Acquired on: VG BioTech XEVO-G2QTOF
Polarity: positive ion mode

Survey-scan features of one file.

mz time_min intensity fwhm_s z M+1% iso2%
140.106 3.49 3.9e3 5 - - -
241.163 3.50 1.2e3 5 - - -
235.180 3.57 1.8e3 3 1 20 -
86.096 3.57 1.5e3 3 - - -
611.164 3.75 1.1e3 3 - - -
449.110 3.75 7.7e2 3 - - -
287.055 3.75 6.7e2 3 - - -
224.164 3.82 9.7e3 4 - - -
124.112 3.82 3.1e3 4 - - -
93.070 3.82 7.5e2 4 - - -
648.213 3.90 1.6e4 6 1 40 16
630.201 3.90 7.9e3 4 1 33 -
509.182 3.90 3.4e3 4 1 27 -
122.026 3.90 4.5e2 5 - - -
123.079 3.90 4.7e1 4 - - -
287.055 4.10 3.1e4 5 1 18 4
449.107 4.10 8.6e3 5 1 24 4
153.018 4.10 4.7e2 5 - - -
452.120 4.15 7.8e1 3 - - -
648.212 4.45 4.7e3 4 1 30 -
122.026 4.45 4.9e2 3 - - -
509.181 4.46 6.3e2 4 - - -
271.061 4.49 8.9e3 3 1 20 3
433.114 4.49 2.0e3 3 1 30 -
435.128 4.53 4.3e1 3 - - -
302.078 4.61 2.2e2 2 - - -
122.027 4.66 3.1e2 4 - - -
630.213 4.66 4.9e1 4 - - -
632.217 4.67 4.1e3 4 - - -
483.193 4.67 8.7e1 5 - - -
648.211 4.79 1.6e4 5 1 38 -
509.181 4.79 2.8e3 9 - - -
122.027 4.80 2.0e3 4 - - -
511.196 4.80 1.7e2 4 - - -
511.168 4.83 8.1e1 6 - - -
159.083 4.84 4.2e1 7 - - -
147.075 4.85 8.9e1 5 - - -
171.082 4.88 4.0e1 6 - - -
648.212 4.89 7.5e3 3 1 33 12
527.191 4.89 1.0e3 3 1 27 -
481.185 4.89 3.5e2 6 1 36 -
122.026 4.90 9.6e2 4 - - -
630.185 4.90 3.6e2 4 - - -
133.064 5.00 4.7e1 6 - - -
608.151 5.02 2.3e2 2 - - -
510.191 5.02 1.7e2 3 - - -
491.156 5.04 1.4e2 6 - - -
463.179 5.04 1.2e2 5 - - -
491.178 5.06 9.5e1 7 - - -
411.161 5.11 3.6e1 6 - - -
632.217 5.12 6.5e3 3 1 34 -
493.186 5.12 8.5e2 3 - - -
122.026 5.12 6.5e2 3 - - -
511.188 5.12 1.7e2 6 - - -
511.199 5.22 1.0e2 4 - - -
476.176 5.23 1.2e2 7 - - -
465.191 5.24 3.3e2 7 - - -
493.187 5.25 8.2e2 5 1 30 -
451.181 5.25 2.8e2 8 - - -
201.091 5.25 7.3e1 4 - - -
475.176 5.27 3.1e2 7 - - -
173.097 5.28 2.9e1 7 - - -
169.104 5.30 2.0e1 10 - - -
527.191 5.41 2.6e3 10 1 29 9
492.177 5.41 6.5e1 3 - - -
509.178 5.42 7.4e2 8 - - -
481.181 5.42 3.8e2 3 1 28 -
463.178 5.44 1.2e2 11 - - -
509.185 5.47 5.7e2 10 - - -
481.193 5.47 3.8e2 6 - - -
528.194 5.48 8.5e2 10 - - -
147.078 5.59 2.4e1 8 - - -
657.209 5.62 9.9e1 1 - - -
145.061 5.62 4.1e1 2 - - -
493.184 5.63 3.8e2 2 1 42 -
475.181 5.63 1.8e2 1 - - -
656.211 5.64 3.2e2 2 1 56 -
674.227 5.64 1.4e3 2 - - -
164.036 5.64 3.7e2 3 - - -
493.177 5.64 3.3e2 2 - - -
676.216 5.64 1.0e2 3 - - -
122.021 5.64 8.0e1 2 - - -
457.172 5.64 7.3e1 2 - - -
475.170 5.65 2.2e2 2 - - -
122.028 5.65 1.6e2 1 - - -
676.231 5.65 1.6e2 3 - - -
511.187 5.68 9.1e1 4 - - -
509.182 5.72 6.6e2 3 - - -
511.198 5.76 2.4e2 11 - - -
483.201 5.79 2.2e3 11 - - -
484.218 5.79 3.1e2 5 1 21 -
493.170 5.79 1.0e2 5 - - -
609.166 5.80 9.2e2 10 1 31 9
591.166 5.80 1.4e2 5 - - -
511.220 5.80 1.1e2 5 - - -
447.183 5.80 8.4e1 14 - - -
591.138 5.80 6.9e1 8 - - -
465.193 5.81 3.9e2 8 1 41 -
493.187 5.81 3.3e2 8 - - -
512.192 5.81 9.7e1 7 - - -
145.101 5.81 6.2e1 3 - - -
484.205 5.83 6.6e2 9 - - -
493.192 5.83 2.3e2 10 - - -
610.150 5.83 2.2e2 10 - - -
592.178 5.88 4.3e1 6 - - -
465.174 5.93 9.0e1 5 - - -
466.197 5.93 6.4e1 11 - - -
463.189 6.03 4.8e1 1 - - -
509.180 6.04 5.2e2 3 - - -
491.168 6.04 4.7e2 2 - - -
463.172 6.05 1.1e2 2 - - -
493.174 6.05 5.8e1 2 - - -
543.239 6.07 4.0e1 3 - - -
628.265 6.08 3.9e1 3 - - -
496.235 6.08 9.4e1 3 - - -
465.234 6.08 4.7e1 3 - - -
147.083 6.08 2.7e1 2 - - -
507.219 6.08 9.5e1 3 - - -
133.096 6.08 4.2e1 2 - - -
622.211 6.08 1.2e2 4 - - -
179.091 6.09 4.5e1 2 - - -
623.197 6.11 4.3e2 4 - - -
497.244 6.12 3.4e2 2 - - -
498.237 6.12 1.3e2 3 - - -
525.219 6.12 6.4e1 5 - - -
526.237 6.12 4.6e1 4 - - -
489.193 6.12 4.1e1 3 - - -
147.084 6.12 2.3e1 1 - - -
625.204 6.12 7.9e1 4 - - -
622.199 6.13 7.4e1 4 - - -
155.081 6.13 2.7e1 2 - - -
497.232 6.13 2.3e2 1 - - -
624.186 6.13 1.2e2 1 - - -
497.253 6.14 8.5e1 1 - - -
133.100 6.15 1.1e2 1 - - -
623.214 6.17 9.0e1 3 - - -
525.240 6.17 6.7e1 1 - - -
498.240 6.17 6.5e1 1 - - -
628.265 6.19 2.5e1 2 - - -
632.217 6.23 9.6e1 3 - - -
493.183 6.24 6.8e2 4 - - -
674.228 6.25 3.1e3 3 1 44 13
511.195 6.25 1.2e3 3 1 22 -
483.195 6.25 9.6e1 3 - - -
628.228 6.25 6.1e1 2 - - -
447.170 6.25 3.6e1 3 - - -
494.195 6.27 1.5e2 2 - - -
475.170 6.27 1.1e2 3 - - -
677.198 6.27 6.6e1 2 - - -
512.197 6.27 4.6e2 3 - - -
164.036 6.27 4.5e2 3 - - -
466.190 6.27 2.8e1 2 - - -
494.213 6.28 3.7e1 3 - - -
656.200 6.28 5.9e1 2 - - -
677.235 6.29 1.0e2 1 - - -
122.024 6.29 7.7e1 1 - - -
656.234 6.29 3.0e1 2 - - -
509.180 6.35 7.8e2 2 - - -
511.185 6.37 5.4e1 2 - - -
494.190 6.60 1.6e2 3 - - -
187.075 6.60 1.1e2 3 - - -
527.190 6.63 2.9e3 4 1 33 5
510.184 6.63 6.1e2 4 1 26 -
465.148 6.63 2.0e2 4 - - -
491.171 6.64 4.4e2 4 - - -
529.205 6.64 1.9e2 3 - - -
171.081 6.64 1.2e2 5 - - -
494.179 6.65 5.5e1 3 - - -
159.082 6.66 6.7e1 2 - - -
189.091 6.66 4.4e1 5 - - -
528.237 6.68 4.8e1 4 - - -
533.215 6.92 1.6e2 2 - - -
253.079 7.70 9.7e1 4 - - -
171.075 7.71 1.3e2 5 - - -
511.195 7.73 3.7e3 5 1 32 7
493.184 7.73 2.0e3 5 1 31 7
429.172 7.73 1.3e2 4 - - -
197.094 7.73 1.2e2 4 - - -
447.178 7.73 8.0e1 5 - - -
159.081 7.73 7.7e1 4 - - -
171.082 7.74 1.4e2 5 - - -
476.173 7.74 1.3e2 4 - - -
143.086 7.74 1.2e2 4 - - -
433.154 7.74 4.1e1 5 - - -
341.157 7.75 1.2e2 4 - - -
451.194 7.75 9.8e1 4 - - -
297.124 7.75 7.2e1 4 - - -
131.085 7.75 7.2e1 6 - - -
183.085 7.76 3.9e1 2 - - -
494.181 7.78 1.9e2 1 - - -
451.181 7.78 1.2e2 2 - - -
493.176 7.81 9.7e1 1 - - -
493.193 7.81 1.3e2 1 - - -
95.083 10.85 8.5e1 3 - - -
97.098 10.89 4.2e1 4 - - -
475.202 11.12 1.0e2 2 - - -
592.272 11.17 3.6e2 5 - - -
593.275 11.18 1.2e4 4 1 42 -
534.269 11.18 3.6e2 5 - - -
533.255 11.19 1.5e3 5 - - -
